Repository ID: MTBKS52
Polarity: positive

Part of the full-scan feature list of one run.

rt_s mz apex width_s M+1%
907 654.618 2.6e1 3 -
907 144.984 7.3e1 3 -
907 284.913 6.2e1 4 -
908 532.475 6.8e1 5 -
908 614.573 4.5e1 5 -
908 110.521 2.1e1 8 -
908 707.716 1.7e1 5 -
908 705.673 2.2e1 3 -
908 452.414 2.0e1 3 -
909 585.559 3.1e1 4 -
909 103.958 1.9e1 9 -
909 146.980 4.3e1 5 -
909 547.498 4.2e1 4 -
909 258.917 2.5e1 5 -
909 586.607 2.4e1 4 -
909 667.699 2.0e1 4 -
910 662.652 6.6e1 7 -
910 660.656 5.9e1 3 -
910 470.454 4.3e1 4 -
910 549.516 5.5e1 7 -
910 570.560 4.5e1 5 -
911 100.014 6.2e1 29 -
911 492.452 5.5e1 6 -
911 690.683 4.3e1 5 -
911 680.670 2.9e1 4 -
911 243.887 5.0e1 4 -
912 145.960 6.2e1 5 -
912 609.619 5.1e1 6 -
912 593.573 4.9e1 4 -
912 114.016 3.7e1 6 -
912 678.731 2.7e1 4 -
912 588.538 8.4e1 3 -
912 144.985 7.7e1 4 -
912 284.916 4.3e1 6 -
912 640.537 2.4e1 4 -
912 113.513 1.3e1 7 -
913 620.613 8.9e1 4 -
913 518.471 6.2e1 6 -
913 468.451 4.4e1 3 -
913 523.483 3.9e1 4 -
